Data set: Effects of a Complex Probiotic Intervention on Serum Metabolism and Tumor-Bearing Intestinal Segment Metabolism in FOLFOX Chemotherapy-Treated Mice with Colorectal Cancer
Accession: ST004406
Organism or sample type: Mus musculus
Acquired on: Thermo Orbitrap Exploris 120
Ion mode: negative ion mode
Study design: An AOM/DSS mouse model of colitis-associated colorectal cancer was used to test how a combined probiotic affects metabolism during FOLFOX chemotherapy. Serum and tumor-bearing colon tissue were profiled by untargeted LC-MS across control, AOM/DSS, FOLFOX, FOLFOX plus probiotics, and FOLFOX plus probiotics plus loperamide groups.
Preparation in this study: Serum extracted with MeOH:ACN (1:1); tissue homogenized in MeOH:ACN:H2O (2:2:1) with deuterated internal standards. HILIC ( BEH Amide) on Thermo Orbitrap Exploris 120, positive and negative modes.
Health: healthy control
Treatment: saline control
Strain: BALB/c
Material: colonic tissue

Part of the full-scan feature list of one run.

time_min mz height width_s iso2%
1.62 845.628 8.7e5 8 59
1.62 872.648 8.3e5 7 -
1.62 176.038 6.4e5 5 -
1.62 871.688 4.9e5 6 -
1.62 272.041 3.8e5 23 -
1.62 192.958 2.0e5 23 -
1.62 256.012 1.9e5 11 -
1.62 202.054 1.5e5 6 -
1.63 273.006 1.6e6 5 -
1.63 117.019 1.2e6 36 -
1.63 73.029 6.5e5 35 -
1.63 180.027 5.8e5 15 -
1.63 450.297 5.7e5 7 -
1.63 172.097 5.1e5 5 -
1.63 177.040 4.9e5 25 -
1.63 144.030 4.1e5 34 -
1.63 396.106 4.0e5 5 -
1.63 867.657 3.8e5 6 -
1.63 143.991 2.9e5 19 -
1.63 403.083 2.9e5 4 -
1.63 843.613 2.3e5 7 -
1.63 227.128 1.9e5 8 -
1.63 215.032 1.6e5 7 -
1.63 145.086 1.5e5 5 -
1.64 117.055 1.7e6 5 -
1.64 199.037 1.6e6 5 -
1.64 333.111 6.2e5 6 -
1.64 163.061 4.6e5 5 -
1.64 148.040 3.2e5 31 -
1.64 870.631 2.6e5 7 -
1.64 843.659 2.5e5 5 -
1.64 219.977 2.3e5 16 -
1.64 294.049 2.1e5 11 -
1.65 201.034 5.2e5 5 -
1.65 818.601 3.0e5 6 -
1.65 468.259 2.5e5 7 -
1.65 99.021 2.3e5 19 -
1.65 185.038 2.3e5 14 -
1.65 429.295 2.0e5 3 -
1.65 183.001 1.9e5 11 -
1.66 441.240 8.5e5 6 33
1.66 98.027 5.2e5 11 -
1.66 240.036 4.5e5 11 -
1.66 487.266 1.7e5 5 -
1.66 463.222 1.6e5 4 -
1.67 233.029 9.6e5 26 -
1.67 102.031 8.2e5 22 -
1.67 107.050 8.0e5 5 -
1.67 296.099 4.6e5 6 -
1.67 203.022 3.6e5 18 -
1.67 766.564 3.3e5 8 -
1.67 815.626 3.0e5 6 -
1.67 233.042 2.9e5 4 -
1.67 99.006 2.9e5 16 -
1.67 182.012 2.5e5 3 -
1.67 293.064 2.4e5 5 -
1.67 235.973 2.3e5 21 -
1.67 501.251 2.2e5 5 -
1.67 228.027 1.8e5 13 -
1.67 849.531 1.8e5 5 -
1.67 504.294 1.7e5 7 -
1.67 158.082 1.7e5 3 -
1.68 790.570 5.1e5 6 -
1.68 382.080 5.0e5 5 -
1.68 211.027 4.4e5 5 -
1.68 142.025 4.4e5 30 -
1.68 253.048 3.3e5 5 -
1.68 202.026 3.1e5 17 -
1.68 275.032 2.9e5 5 -
1.68 248.012 2.7e5 3 -
1.68 142.050 2.1e5 7 -
1.68 853.605 2.1e5 4 -
1.68 313.116 2.0e5 4 -
1.68 272.056 1.8e5 3 -
1.68 619.311 1.8e5 3 -
1.68 381.096 1.8e5 4 -
1.68 387.078 1.8e5 9 -
1.68 822.511 1.7e5 4 -
1.68 340.135 1.7e5 4 -
1.69 156.990 1.7e6 24 -
1.69 787.595 9.9e5 6 -
1.69 115.040 9.3e5 7 -
1.69 763.550 8.2e5 7 -
1.69 227.201 5.1e5 34 -
1.69 231.044 4.9e5 5 -
1.69 103.039 4.3e5 4 -
1.69 327.134 3.6e5 4 -
1.69 197.056 3.2e5 17 -
1.69 294.039 2.4e5 5 -
1.69 364.069 2.3e5 4 -
1.69 465.285 2.3e5 5 -
1.69 148.043 2.1e5 3 -
1.69 365.013 1.7e5 15 -
1.69 236.991 1.6e5 17 -
1.69 158.988 1.5e5 18 -
1.70 155.001 1.1e6 24 -
1.70 762.539 9.1e5 6 -
1.70 735.519 8.2e5 6 -
1.70 544.375 7.6e5 6 -
1.70 532.375 7.4e5 5 -
